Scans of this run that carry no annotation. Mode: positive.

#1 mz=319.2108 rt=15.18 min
Major (25-100%): 81.0701	93.0696	95.0860	111.0806	119.0854	121.1005	159.1159	161.1318	189.1639	209.1333.

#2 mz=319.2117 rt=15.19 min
Major (25-100%): 81.0703	93.0697	95.0850	105.0698	107.0866	111.0798	119.0844	121.1005	159.1168	189.1626.

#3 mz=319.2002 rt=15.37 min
Major (25-100%): 81.0695	93.0694	95.0845	105.0689	111.0802	119.0844	121.1007	159.1158	189.1629	209.1326.

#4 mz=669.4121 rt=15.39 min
Major (25-100%): 189.1627	253.1936	281.1887	299.2003	300.1974	317.2132. Minor (0-25%): 263.1744	282.1968	301.2137	318.2148.

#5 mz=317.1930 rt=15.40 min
Major (25-100%): 81.0698	93.0706	95.0847	105.0695	111.0800	119.0857	121.1002	159.1171	189.1624	223.1490.

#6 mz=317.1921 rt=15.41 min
Major (25-100%): 81.0700	93.0703	95.0845	111.0821	119.0872	121.1010	159.1158	189.1627	209.1322	223.1467.

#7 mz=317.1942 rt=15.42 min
Major (25-100%): 81.0702	93.0706	95.0854	111.0798	119.0861	121.1005	145.1006	159.1178	189.1614	223.1461.

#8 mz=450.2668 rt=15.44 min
Major (25-100%): 189.1638	211.1468	253.1957	281.1840	299.2018. Minor (0-25%): 81.0709	137.0603	159.1178	187.1443	263.1722.

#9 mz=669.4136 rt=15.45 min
Major (25-100%): 253.1922	281.1884	283.2013	299.2011	317.2058. Minor (0-25%): 189.1637	263.1776	297.1837	300.2095	301.2057.

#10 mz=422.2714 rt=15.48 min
Major (25-100%): 121.0978	137.0572	189.1650	283.2021	301.2151. Minor (0-25%): 81.0717	149.1334	161.1290	203.1719	302.2141.

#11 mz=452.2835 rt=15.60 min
Major (25-100%): 159.1175	189.1630	209.1337	265.1945	283.2048	301.2126. Minor (0-25%): 139.0757	190.1645	223.1533	227.1782.

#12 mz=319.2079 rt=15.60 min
Major (25-100%): 81.0690	95.0865	119.0867	121.1012	139.0739	159.1165	189.1638	209.1316	210.1354	223.1452.

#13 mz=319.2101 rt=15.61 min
Major (25-100%): 81.0699	95.0855	119.0852	121.1015	139.0756	145.1024	159.1162	189.1627	209.1316	223.1488.

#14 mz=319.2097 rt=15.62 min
Major (25-100%): 81.0695	95.0853	119.0859	121.1004	139.0754	159.1170	189.1637	209.1316	223.1469. Minor (0-25%): 145.1005.

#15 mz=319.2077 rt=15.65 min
Major (25-100%): 81.0692	95.0855	119.0855	121.1014	145.1013	159.1161	189.1626	209.1316	223.1478	265.1932.

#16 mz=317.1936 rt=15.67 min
Major (25-100%): 81.0693	119.0851	121.1009	137.0576	159.1164	169.1011	189.1628	209.1315	211.1482	223.1446.

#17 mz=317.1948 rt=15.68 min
Major (25-100%): 81.0699	119.0857	137.0588	145.1021	159.1148	169.0989	189.1630	209.1311	211.1469	223.1469.

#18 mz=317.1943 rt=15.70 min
Major (25-100%): 81.0703	119.0861	137.0585	145.0993	159.1167	169.1012	189.1630	211.1476	223.1486	225.1264.

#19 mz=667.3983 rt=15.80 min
Major (25-100%): 137.0597	281.1879	297.1871	299.1979	315.1919	317.2025	333.2029. Minor (0-25%): 189.1602	211.1508	253.1963.

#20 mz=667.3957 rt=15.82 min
Major (25-100%): 137.0585	253.1920	263.1749	281.1857	297.1838	299.1990	315.1941	317.2096	333.2046. Minor (0-25%): 189.1617.

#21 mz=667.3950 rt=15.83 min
Major (25-100%): 137.0589	189.1659	253.1948	281.1862	297.1853	299.1979	300.2018	315.1931	317.2094	333.2106.

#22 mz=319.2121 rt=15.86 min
Major (25-100%): 81.0697	119.0859	121.0997	139.0751	159.1176	189.1631	195.1176	209.1305	223.1474. Minor (0-25%): 105.0704.

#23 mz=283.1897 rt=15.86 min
Major (25-100%): 195.1166	209.1292	210.1367	223.1458. Minor (0-25%): 169.0982	211.1496	213.1651	224.1489	225.1664	266.1889.

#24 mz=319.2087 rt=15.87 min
Major (25-100%): 81.0695	105.0690	119.0847	121.1007	139.0751	159.1165	189.1638	209.1302	223.1488	265.1934.

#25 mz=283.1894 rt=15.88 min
Major (25-100%): 195.1164	209.1313	210.1351	223.1471. Minor (0-25%): 169.1023	181.1006	211.1481	213.1624	225.1562	265.1965.

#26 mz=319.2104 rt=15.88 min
Major (25-100%): 81.0693	119.0853	121.1015	139.0753	159.1174	189.1640	195.1168	209.1326	210.1373	223.1485.

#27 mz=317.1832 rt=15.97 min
Major (25-100%): 81.0700	105.0692	119.0854	121.1005	139.0762	157.0959	159.1163	189.1623	209.1312	223.1487.

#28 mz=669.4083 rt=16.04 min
Major (25-100%): 189.1611	253.1924	281.1924	283.2056	299.1996	301.2088	315.1967	317.2121. Minor (0-25%): 209.1262	300.2012.

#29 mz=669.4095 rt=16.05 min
Major (25-100%): 253.1931	281.1863	299.1980	317.2095. Minor (0-25%): 189.1617	263.1794	282.1918	283.2088	300.2015	315.1896.

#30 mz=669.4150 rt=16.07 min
Major (25-100%): 253.1935	281.1887	299.1982	300.2013	317.2106. Minor (0-25%): 189.1623	263.1809	271.2043	315.1929	318.2119.

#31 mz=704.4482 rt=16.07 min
Major (25-100%): 299.2001	317.2110. Minor (0-25%): 189.1613	253.1934	263.1801	281.1859	300.2033	315.1897	318.2138	335.2206.

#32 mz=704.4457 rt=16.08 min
Major (25-100%): 189.1630	299.1984	300.2038	317.2092. Minor (0-25%): 253.1928	263.1762	271.2038	281.1884	318.2203	335.2221.

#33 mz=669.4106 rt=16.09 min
Major (25-100%): 281.1892	299.1990	317.2094. Minor (0-25%): 189.1634	211.1451	253.1944	263.1788	271.2045	300.2019	318.2124.

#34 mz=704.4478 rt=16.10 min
Major (25-100%): 189.1614	281.1899	299.2007	317.2105. Minor (0-25%): 253.1928	263.1744	271.2045	300.2021	318.2226	335.2215.

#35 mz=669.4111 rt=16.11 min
Major (25-100%): 253.1942	281.1886	299.1990	317.2101. Minor (0-25%): 189.1626	211.1479	263.1792	271.2065	300.2025	318.2141.

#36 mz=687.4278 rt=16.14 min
Major (25-100%): 299.1987	317.2122	318.2087	335.2149. Minor (0-25%): 205.1629	271.2049	281.1801	289.2197	300.1969	315.2101.

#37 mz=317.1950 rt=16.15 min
Major (25-100%): 81.0694	119.0852	137.0587	145.0991	159.1167	169.0981	189.1639	211.1504	223.1458	225.1273.

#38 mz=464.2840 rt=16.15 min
Major (25-100%): 137.0594	189.1629	253.1944	263.1787	281.1925	299.1980. Minor (0-25%): 155.0695	159.1131	187.1443	211.1485.

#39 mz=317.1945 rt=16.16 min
Major (25-100%): 81.0703	105.0673	119.0862	137.0588	159.1175	169.1013	189.1629	211.1467	225.1281	263.1772.

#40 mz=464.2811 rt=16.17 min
Major (25-100%): 137.0597	189.1631	263.1789	281.1908	299.1977. Minor (0-25%): 155.0724	190.1663	211.1476	225.1237	253.1962.

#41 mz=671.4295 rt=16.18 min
Major (25-100%): 139.0738	189.1624	281.1868	283.2042	299.2003	301.2126	317.2103	318.2123. Minor (0-25%): 302.2212	319.2240.

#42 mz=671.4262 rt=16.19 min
Major (25-100%): 189.1632	283.2045	299.1993	301.2150	317.2093	318.2128. Minor (0-25%): 139.0751	281.1877	300.2021	319.2256.

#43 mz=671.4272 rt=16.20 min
Major (25-100%): 283.2061	299.1984	301.2157	302.2213	317.2100. Minor (0-25%): 139.0767	189.1665	265.1963	284.2071	318.2124.

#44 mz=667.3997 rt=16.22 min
Major (25-100%): 137.0600	253.1956	281.1844	297.1826	299.2006	315.1935	317.2089. Minor (0-25%): 189.1634	301.2160	333.2106.

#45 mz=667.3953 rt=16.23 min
Major (25-100%): 137.0575	253.1908	281.1898	297.1871	299.1993	315.1950	316.1940	317.2119. Minor (0-25%): 189.1609	300.2010.

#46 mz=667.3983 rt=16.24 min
Major (25-100%): 137.0595	189.1648	253.1969	281.1898	297.1839	299.2012	315.1944	316.1960. Minor (0-25%): 300.2038	317.2093.

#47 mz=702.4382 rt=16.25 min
Major (25-100%): 137.0597	281.1888	297.1851	299.1996	315.1961	317.2090	333.2071. Minor (0-25%): 189.1646	300.2067	335.2089.

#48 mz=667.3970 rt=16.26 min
Major (25-100%): 137.0602	253.1936	263.1765	281.1906	297.1884	299.1986	315.1951. Minor (0-25%): 189.1656	317.2108	333.2053.

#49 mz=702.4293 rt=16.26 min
Major (25-100%): 137.0622	189.1648	281.1893	297.1870	299.1984	315.1941	317.2135	333.2013. Minor (0-25%): 253.1935	300.1976.

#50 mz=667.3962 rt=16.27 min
Major (25-100%): 137.0599	253.1945	281.1891	297.1843	299.1996	315.1945. Minor (0-25%): 263.1783	316.1989	317.2079	333.2020.

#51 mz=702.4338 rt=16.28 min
Major (25-100%): 137.0595	189.1612	281.1935	297.1852	299.2003	315.1920	317.2113	333.2076. Minor (0-25%): 253.1887	300.2035.

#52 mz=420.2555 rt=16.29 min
Major (25-100%): 95.0852	121.1015	137.0601	189.1608	283.2051	301.2157. Minor (0-25%): 81.0692	149.1337	191.1054	203.1780.

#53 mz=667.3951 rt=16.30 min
Major (25-100%): 137.0601	253.1940	281.1877	283.2030	297.1823	299.1984	315.1941. Minor (0-25%): 189.1625	317.2098	333.2043.

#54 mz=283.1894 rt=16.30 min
Major (25-100%): 209.1319	223.1468. Minor (0-25%): 157.0958	169.0982	183.1084	194.1155	195.1129	210.1369	225.1674	265.1972.

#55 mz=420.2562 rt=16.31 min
Major (25-100%): 81.0706	121.1006	137.0588	189.1625	191.1776	203.1800	255.2212	283.2030	301.2162	302.2227.

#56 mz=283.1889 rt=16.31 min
Major (25-100%): 169.0990	195.1157	209.1307	210.1411	223.1486. Minor (0-25%): 183.1149	194.1138	211.1412	224.1487	265.1927.

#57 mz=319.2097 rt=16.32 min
Major (25-100%): 81.0687	119.0852	121.1010	139.0747	159.1159	189.1626	209.1310	210.1385	223.1473	265.1947.

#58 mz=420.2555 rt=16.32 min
Major (25-100%): 95.0858	121.1004	149.1332	189.1640	191.1805	203.1790	255.2145	283.2039	301.2165	302.2192.

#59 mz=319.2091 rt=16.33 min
Major (25-100%): 81.0701	119.0851	121.1008	139.0738	145.1005	159.1169	189.1631	209.1313	210.1371	223.1483.

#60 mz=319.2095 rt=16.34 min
Major (25-100%): 81.0697	119.0850	121.1007	133.0998	139.0739	159.1164	189.1626	209.1312	223.1473	265.1956.

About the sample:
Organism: Eremophila conglomerata
MS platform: micrOTOF-Q II
Study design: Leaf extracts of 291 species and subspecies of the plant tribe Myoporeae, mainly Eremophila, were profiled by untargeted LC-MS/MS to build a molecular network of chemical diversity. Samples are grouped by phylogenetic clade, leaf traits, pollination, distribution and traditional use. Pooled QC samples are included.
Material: leaf extract
Setting: eremean
Phylogenetic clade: h12
Data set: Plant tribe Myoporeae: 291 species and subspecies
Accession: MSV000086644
